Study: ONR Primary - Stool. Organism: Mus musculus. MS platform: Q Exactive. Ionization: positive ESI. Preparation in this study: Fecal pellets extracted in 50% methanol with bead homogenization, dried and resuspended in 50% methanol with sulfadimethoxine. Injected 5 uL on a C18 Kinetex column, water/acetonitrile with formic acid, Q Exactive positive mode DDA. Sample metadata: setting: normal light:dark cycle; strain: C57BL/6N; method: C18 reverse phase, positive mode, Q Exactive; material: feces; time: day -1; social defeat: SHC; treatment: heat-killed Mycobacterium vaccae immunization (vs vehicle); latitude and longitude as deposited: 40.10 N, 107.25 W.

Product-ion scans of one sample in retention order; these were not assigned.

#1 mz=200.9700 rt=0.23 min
84.9598	9
116.9884	3
134.9988	26
141.1021	4
153.0094	12
162.9939	27
172.9781	11
190.9886	100
191.9898	6
200.9729	25

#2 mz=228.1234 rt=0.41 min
84.0809	40
86.0965	24
99.0440	15
108.0446	23
114.0547	19
126.0551	11
132.0765	14
164.1066	15
182.1173	100
228.1205	74

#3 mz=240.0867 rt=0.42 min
55.0548	9
72.0811	15
84.0808	21
87.0439	16
101.0598	8
110.0600	19
140.0342	100
154.0496	8
194.0807	16
240.0851	75

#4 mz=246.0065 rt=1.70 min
79.0429	8
79.9546	9
86.0965	53
122.0220	9
206.0126	12
210.0435	17
220.0285	44
224.0225	11
236.0225	36
238.0381	100

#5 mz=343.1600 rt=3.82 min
73.0450	7
136.0759	71
164.0706	100
180.1011	15
211.1226	31
225.1387	54
271.1450	14
285.1595	57

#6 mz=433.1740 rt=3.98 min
93.9621	3
118.0862	100
119.0896	4
147.0906	2
209.0203	3
358.6659	3
433.1710	28

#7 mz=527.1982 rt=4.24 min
91.9142	4
248.9664	4
393.2104	52
411.2204	100
429.2314	62
430.2315	5
447.2414	51
465.2541	5
509.1836	5
527.2001	47

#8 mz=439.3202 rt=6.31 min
95.0855	100
107.0857	66
109.1012	61
121.1012	90
133.1014	62
149.1326	70
177.1640	61
189.1638	91
203.1794	64
439.3141	76

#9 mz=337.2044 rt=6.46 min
57.0110	2
319.1952	20
319.2287	3
337.2049	100

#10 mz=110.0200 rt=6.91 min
67.0546	15
69.0452	2
72.9373	8
76.9998	1
77.9990	7
81.0700	2
86.0063	1
87.0041	100
90.9479	5
96.0092	9

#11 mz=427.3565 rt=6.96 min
81.0700	40
95.0854	57
109.1013	59
121.1010	32
135.1170	30
147.1166	34
151.0755	100
175.1475	31
189.1639	33
427.3607	58

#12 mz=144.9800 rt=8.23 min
61.9284	1
62.9295	16
103.9556	15
120.9651	2
121.9661	100
144.9825	3

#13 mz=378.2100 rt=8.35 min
72.9377	5
115.8413	5
144.9593	6
256.7314	6
283.8590	7
335.1664	54
337.1822	100
338.1839	9
355.1923	85
356.1963	5

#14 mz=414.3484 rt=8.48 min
57.9529	5
83.9776	6
150.0675	35
151.0753	100
168.9868	5
190.8177	5
191.1071	24
387.0455	6
414.3484	59

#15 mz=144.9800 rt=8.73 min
62.9295	19
103.9556	14
121.9662	100
144.9820	4

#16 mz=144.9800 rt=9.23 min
62.9295	22
103.9555	14
121.9661	100
144.9824	4

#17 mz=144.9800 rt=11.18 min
56.0839	5
62.9296	11
103.9559	11
121.9661	100

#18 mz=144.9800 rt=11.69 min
54.0200	4
62.9296	17
102.9362	4
103.9560	16
121.9661	100

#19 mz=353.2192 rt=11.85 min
80.9479	4
112.9449	3
124.0869	26
148.0872	17
221.7784	3
230.1399	100
250.2642	3
